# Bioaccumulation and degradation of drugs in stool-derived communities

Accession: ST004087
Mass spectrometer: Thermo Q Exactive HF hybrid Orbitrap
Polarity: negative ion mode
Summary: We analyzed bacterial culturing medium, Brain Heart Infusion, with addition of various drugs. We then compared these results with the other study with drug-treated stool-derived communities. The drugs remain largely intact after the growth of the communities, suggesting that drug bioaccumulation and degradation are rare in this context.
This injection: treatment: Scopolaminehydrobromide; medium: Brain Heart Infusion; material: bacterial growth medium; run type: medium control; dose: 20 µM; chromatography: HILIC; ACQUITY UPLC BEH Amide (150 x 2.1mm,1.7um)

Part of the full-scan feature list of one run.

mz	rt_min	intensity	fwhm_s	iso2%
147.034	0.97	5.6e5	4	-
207.995	0.97	1.9e5	2	-
316.121	0.97	1.1e6	5	-
290.034	0.97	7.1e5	4	-
245.085	0.97	4.9e5	9	-
263.125	0.97	4.6e5	6	-
71.013	0.97	4.3e5	5	-
265.093	0.97	3.8e5	5	-
408.168	0.97	3.6e5	3	-
100.003	0.97	2.8e5	9	-
395.149	0.97	2.3e5	2	-
259.963	0.97	2.2e5	2	-
144.959	0.97	2.2e5	4	-
260.970	0.98	1.2e6	3	-
113.006	0.98	3.3e5	17	-
355.207	0.98	3.2e5	11	-
390.050	0.98	2.9e5	2	-
260.077	0.98	1.9e5	5	-
144.991	0.99	7.4e5	19	-
89.260	0.99	6.1e5	5	-
223.020	0.99	3.4e5	9	-
191.014	0.99	1.9e5	3	-
392.204	1.00	7.5e5	5	-
209.004	1.00	4.7e5	5	-
206.915	1.00	2.9e5	5	-
239.015	1.00	2.2e5	9	-
98.024	1.00	7.3e5	5	-
188.045	1.00	3.7e5	6	-
259.001	1.00	3.0e5	12	-
194.988	1.00	2.2e5	5	-
120.026	1.01	3.8e5	5	-
260.023	1.01	3.5e5	4	-
226.108	1.01	2.5e5	5	-
104.940	1.01	2.2e5	2	-
409.246	1.02	1.2e6	16	-
347.194	1.02	8.9e5	3	-
235.046	1.02	7.3e5	4	-
472.230	1.02	6.5e5	4	-
446.214	1.02	2.7e5	5	-
162.982	1.02	2.6e5	5	-
356.048	1.02	2.4e5	6	-
96.959	1.02	2.1e5	5	-
61.987	1.02	9.4e5	14	-
231.012	1.02	7.3e5	6	-
257.947	1.02	7.1e5	6	-
273.002	1.02	6.6e5	5	-
165.022	1.02	6.5e5	10	-
209.070	1.02	5.8e5	4	-
390.180	1.02	5.7e5	8	-
220.065	1.02	5.1e5	14	-
345.094	1.02	5.0e5	4	-
176.997	1.02	4.9e5	13	-
313.102	1.02	4.0e5	3	-
341.088	1.02	3.8e5	7	-
350.139	1.02	3.4e5	3	-
92.995	1.02	3.2e5	3	-
263.044	1.02	3.0e5	4	-
287.957	1.02	2.9e5	3	-
128.996	1.02	2.8e5	12	-
122.975	1.02	2.8e5	6	-
115.039	1.02	2.5e5	8	-
345.039	1.02	2.5e5	4	-
216.944	1.03	1.3e6	6	-
116.664	1.03	1.2e6	4	-
117.375	1.03	1.2e6	4	-
271.963	1.03	5.9e5	5	-
269.034	1.03	4.4e5	10	-
135.026	1.03	4.1e5	9	-
236.089	1.03	4.0e5	6	-
449.204	1.03	3.7e5	3	-
502.289	1.04	3.3e5	3	-
226.995	1.04	2.5e5	6	-
274.120	1.04	3.9e5	10	-
287.086	1.04	3.6e5	7	-
165.019	1.04	1.9e5	4	-
174.096	1.05	4.1e5	7	-
193.995	1.05	2.4e5	8	-
257.066	1.05	1.7e5	3	-
132.867	1.05	1.5e5	7	-
343.151	1.06	1.2e6	9	-
128.931	1.06	8.3e5	7	-
152.035	1.06	5.8e5	5	-
273.073	1.06	4.1e5	6	-
185.006	1.06	3.3e5	7	-
255.026	1.06	2.0e5	7	-
267.009	1.06	1.7e5	4	-
433.176	1.06	2.4e5	3	-
399.189	1.07	9.8e5	4	-
215.103	1.07	5.5e5	8	-
501.200	1.07	5.4e5	4	-
397.033	1.07	3.7e5	3	-
161.081	1.07	1.9e5	8	-
369.037	1.07	1.9e5	5	-
272.162	1.07	1.6e5	8	-
137.035	1.07	1.6e5	8	-
204.981	1.07	1.5e5	5	-
226.072	1.08	1.1e6	6	-
425.241	1.08	1.0e6	9	-
470.172	1.08	4.9e5	4	-
473.165	1.08	2.8e5	3	-
233.084	1.08	1.8e5	4	-
229.156	1.08	1.6e5	6	-
91.004	1.08	1.5e5	3	-
226.085	1.08	4.9e5	5	-
365.097	1.08	3.2e5	4	-
261.065	1.08	2.6e5	3	-
315.120	1.08	2.5e5	5	-
117.055	1.08	1.8e5	11	-
315.028	1.08	1.6e5	6	-
200.092	1.08	1.5e5	11	-
114.024	1.08	1.4e5	9	-
181.098	1.09	6.2e5	5	-
325.013	1.09	3.9e5	5	-
165.066	1.09	3.6e5	5	-
153.066	1.09	2.4e5	5	-
333.018	1.09	2.1e5	5	-
438.200	1.09	1.5e5	3	-
265.068	1.09	1.3e5	6	-
293.076	1.10	3.2e5	5	-
507.153	1.10	2.2e5	3	-
295.053	1.10	2.0e5	5	-
207.051	1.10	1.3e5	5	-
519.159	1.11	7.0e5	3	11
224.142	1.11	1.3e5	3	-
117.042	1.11	1.5e6	3	-
320.099	1.11	2.2e5	8	-
112.964	1.11	1.9e5	6	-
566.283	1.11	1.6e5	5	-
148.062	1.12	8.2e5	7	-
212.104	1.12	6.7e5	7	-
428.167	1.12	1.6e5	6	-
197.012	1.12	1.4e5	10	-
487.187	1.13	1.3e6	3	-
89.027	1.13	4.0e5	7	-
327.029	1.13	2.3e5	7	-
472.188	1.13	2.2e5	3	-
475.181	1.13	2.1e5	3	-
279.018	1.13	1.7e5	10	-
271.021	1.13	1.6e5	8	-
173.002	1.13	1.4e5	6	-
301.012	1.13	1.3e5	3	-
455.215	1.13	1.1e6	4	-
202.108	1.13	7.7e5	6	-
101.024	1.13	7.0e5	8	-
167.082	1.13	2.5e5	4	-
256.119	1.13	2.0e5	11	-
325.141	1.13	1.6e5	9	-
228.070	1.13	1.4e5	7	-
500.216	1.13	1.4e5	4	-
161.026	1.13	1.4e5	11	-
568.299	1.13	1.3e5	6	-
430.183	1.13	1.3e5	4	-
147.029	1.14	1.2e6	7	-
238.049	1.14	2.2e5	8	-
201.051	1.14	2.0e5	6	-
331.023	1.14	1.3e5	7	-
168.066	1.15	1.1e6	6	-
316.065	1.15	2.7e5	5	-
263.080	1.15	2.3e5	6	-
228.100	1.15	2.3e5	5	-
317.135	1.15	2.1e5	6	-
206.013	1.15	1.9e5	11	-
233.154	1.15	1.9e5	32	-
248.078	1.15	1.8e5	8	-
477.197	1.15	1.6e5	4	-
126.055	1.15	1.3e5	11	-
174.077	1.15	1.5e6	4	-
314.172	1.15	4.6e5	21	-
196.072	1.15	2.8e5	5	-
186.077	1.15	2.5e5	7	-
378.162	1.15	1.3e5	7	-
230.067	1.16	4.6e5	6	-
171.946	1.16	3.4e5	13	-
502.231	1.16	2.0e5	8	-
145.050	1.16	1.8e5	22	-
169.061	1.16	1.8e5	5	-
175.061	1.17	6.9e5	8	-
179.038	1.17	2.9e5	10	-
269.115	1.17	2.1e5	11	-
252.948	1.17	1.6e5	8	-
527.226	1.17	1.4e5	4	-
210.088	1.17	1.3e5	7	-
376.165	1.18	4.6e5	7	-
203.997	1.18	4.3e5	8	-
182.093	1.18	4.1e5	6	-
273.146	1.18	2.0e5	10	-
364.152	1.18	1.8e5	7	-
164.035	1.18	1.5e5	9	-
211.072	1.18	1.3e6	4	-
258.092	1.18	3.7e5	7	-
310.097	1.18	2.9e5	6	-
403.184	1.18	1.9e5	10	-
454.181	1.18	1.6e5	10	-
296.125	1.18	1.6e5	11	-
80.916	1.19	7.9e5	2	-
78.918	1.19	6.9e5	2	-
292.103	1.19	4.4e5	8	-
326.111	1.19	1.9e5	6	-
213.124	1.20	6.8e5	16	-
157.011	1.20	2.3e5	11	-
335.092	1.20	1.9e5	6	-
204.791	1.21	1.6e5	8	-
204.041	1.23	1.0e6	5	-
206.789	1.23	2.4e5	5	-
131.034	1.23	2.2e5	8	-
301.769	1.23	1.9e5	10	-
239.077	1.23	1.4e5	4	-
299.115	1.23	1.2e6	9	-
320.125	1.23	5.2e5	9	-
345.121	1.23	4.5e5	9	-
226.120	1.23	4.2e5	9	-
319.945	1.23	3.6e5	4	-
345.719	1.23	3.5e5	9	-
341.191	1.23	3.4e5	17	-
317.948	1.23	3.1e5	5	-
140.985	1.23	2.0e5	35	-
208.786	1.23	1.3e5	12	-
408.114	1.23	1.3e5	5	-
197.093	1.24	2.1e5	17	-
267.850	1.24	1.6e5	11	-
254.734	1.24	1.4e5	6	-
250.739	1.25	8.8e5	11	-
354.046	1.25	5.6e5	6	98
149.045	1.25	4.0e5	5	-
228.972	1.25	3.2e5	5	-
230.970	1.25	3.1e5	5	-
287.705	1.25	2.9e5	11	-
347.717	1.25	2.7e5	5	-
367.004	1.25	1.7e5	8	-
248.741	1.25	4.1e5	11	-
285.708	1.25	3.6e5	10	-
195.051	1.25	2.6e5	6	-
113.024	1.25	2.4e5	18	-
300.119	1.25	1.8e5	9	-
343.721	1.25	1.8e5	4	-
283.710	1.25	1.6e5	9	-
265.852	1.25	1.5e5	10	-
369.001	1.25	1.4e5	8	-
89.009	1.27	2.6e5	7	-
165.074	1.27	2.6e5	8	-
89.039	1.27	2.5e5	9	-
208.080	1.27	2.2e5	8	-
333.083	1.27	1.5e5	8	-
116.996	1.27	1.4e5	9	-
117.042	1.27	1.3e5	9	-
379.041	1.27	9.0e5	6	103
311.044	1.27	5.0e5	7	-
257.114	1.27	4.1e5	18	-
435.189	1.27	2.2e5	5	-
102.055	1.28	1.5e6	4	-
287.004	1.28	1.3e6	7	101
226.986	1.28	6.1e5	4	-
309.045	1.28	4.0e5	7	-
373.173	1.28	1.7e5	4	-
321.071	1.28	1.5e5	8	-
444.181	1.28	1.3e5	21	-
224.988	1.29	6.5e5	4	-
421.118	1.29	4.6e5	11	-
307.030	1.30	6.6e5	9	93
276.120	1.30	1.3e5	3	-
130.058	1.30	1.3e5	3	-
277.758	1.30	1.4e5	10	-
394.098	1.31	5.7e5	10	-
358.162	1.31	2.0e5	6	-
198.798	1.31	1.8e5	9	-
222.077	1.32	1.4e6	8	-
182.824	1.32	1.1e6	10	-
252.737	1.32	5.9e5	11	-
182.045	1.32	3.9e5	9	-
209.977	1.32	2.5e5	4	-
180.842	1.32	2.2e5	10	-
302.004	1.32	1.8e5	6	-
304.001	1.32	1.7e5	7	-
198.038	1.32	1.7e5	4	-
243.766	1.32	1.5e5	8	-
261.109	1.32	1.3e5	4	-
329.014	1.32	9.2e5	7	95
327.660	1.32	2.8e5	9	-
124.924	1.32	2.5e5	10	-
211.975	1.32	2.3e5	6	-
158.844	1.32	2.3e5	9	-
222.765	1.32	2.2e5	12	-
341.054	1.32	1.5e5	8	-
292.691	1.33	1.1e6	10	-
396.096	1.33	6.0e5	10	-
160.842	1.33	5.3e5	9	-
297.028	1.33	3.8e5	8	-
126.922	1.33	2.7e5	11	-
380.146	1.33	2.7e5	6	-
227.043	1.33	1.8e5	6	-
177.869	1.33	1.6e5	5	-
251.023	1.33	1.5e5	11	-
239.140	1.33	1.5e5	6	-
373.607	1.34	1.2e6	9	-
298.684	1.34	9.1e5	9	-
331.655	1.34	8.4e5	9	-
329.657	1.34	7.7e5	9	-
389.669	1.34	3.1e5	4	-
391.667	1.34	2.7e5	5	-
178.844	1.34	2.3e5	10	-
218.896	1.34	1.8e5	8	-
452.086	1.34	1.6e5	8	-
347.812	1.34	1.4e5	3	-
335.110	1.34	1.3e5	4	-
377.603	1.35	1.1e6	9	-
283.978	1.35	9.3e5	6	-
180.826	1.35	5.3e5	9	-
184.822	1.35	5.3e5	9	-
371.609	1.35	4.0e5	9	-
333.653	1.35	3.9e5	9	-
379.601	1.35	2.8e5	9	-
162.840	1.35	2.5e5	9	-
205.901	1.35	2.3e5	9	-
454.084	1.35	2.0e5	9	-
171.041	1.35	5.2e5	5	-
250.057	1.35	4.0e5	8	-
295.030	1.35	3.8e5	8	-
114.019	1.35	3.5e5	8	-
130.022	1.35	3.4e5	3	-
289.012	1.35	2.8e5	8	-
80.902	1.35	2.4e5	3	-
287.014	1.35	2.1e5	7	-
387.671	1.35	1.3e5	5	-
285.976	1.36	1.1e6	6	-
204.051	1.36	4.3e5	8	-
505.167	1.36	3.6e5	9	-
507.165	1.36	3.5e5	9	-
250.091	1.36	3.3e5	9	-
341.015	1.36	2.9e5	6	-
214.974	1.36	2.6e5	4	-
212.977	1.36	2.3e5	5	-
224.763	1.36	1.9e5	13	-
133.044	1.36	1.7e5	3	-
196.061	1.36	1.5e5	8	-
219.077	1.37	7.1e5	8	-
343.013	1.37	2.7e5	6	-
227.039	1.37	2.0e5	6	-
339.056	1.37	1.7e5	9	-
239.004	1.37	8.5e5	5	-
142.050	1.37	2.9e5	14	-
281.998	1.37	2.6e5	8	-
225.067	1.37	2.4e5	6	-
241.002	1.38	1.0e6	5	-
307.012	1.38	5.9e5	4	-
305.014	1.38	5.6e5	4	-
477.199	1.38	3.1e5	8	-
337.004	1.38	2.6e5	4	-
339.001	1.38	2.5e5	3	-
290.015	1.38	2.5e5	5	-
356.147	1.38	2.2e5	5	-
283.996	1.38	2.1e5	8	-
270.017	1.38	2.0e5	6	-
268.019	1.38	1.8e5	6	-
100.933	1.39	9.7e5	40	-
199.108	1.39	3.2e5	12	-
292.013	1.39	2.5e5	4	-
202.018	1.39	2.3e5	7	-
285.065	1.39	1.6e5	9	-
361.162	1.39	1.4e5	8	-
183.113	1.40	4.5e5	15	-
475.183	1.40	3.8e5	4	-
181.098	1.40	3.0e5	5	-
259.102	1.40	2.8e5	9	-
227.167	1.40	2.3e5	5	-
189.096	1.40	1.8e5	18	-
254.096	1.40	1.7e5	8	-
108.045	1.40	1.5e5	12	-
470.112	1.40	1.4e5	7	-
451.184	1.40	9.7e5	4	-
453.200	1.40	6.5e5	5	-
293.136	1.40	4.7e5	5	-
177.040	1.40	4.5e5	15	-
487.184	1.40	3.3e5	5	-
385.173	1.40	3.0e5	5	-
273.071	1.40	2.5e5	5	-
387.189	1.40	2.4e5	5	-
226.085	1.40	2.4e5	5	-
430.147	1.40	2.3e5	4	-
165.066	1.40	2.0e5	5	-
396.039	1.40	1.6e5	4	-
406.162	1.40	1.6e5	7	-
511.183	1.40	1.5e5	5	-
394.041	1.40	1.3e5	5	-
421.173	1.40	1.3e5	3	-
243.099	1.41	9.3e5	8	-
325.013	1.41	2.5e5	5	-
240.028	1.41	2.1e5	5	-
293.076	1.41	2.1e5	5	-
432.163	1.41	1.7e5	5	-
438.200	1.41	1.5e5	6	-
338.109	1.42	1.6e5	5	-
287.994	1.42	1.5e5	9	-
383.146	1.42	1.5e5	6	-
425.241	1.42	7.9e5	8	-
262.039	1.42	2.6e5	7	-
227.093	1.42	2.5e5	5	-
489.199	1.42	2.3e5	6	-
316.151	1.42	2.2e5	5	-
226.995	1.42	1.8e5	18	-
395.146	1.42	1.7e5	5	-
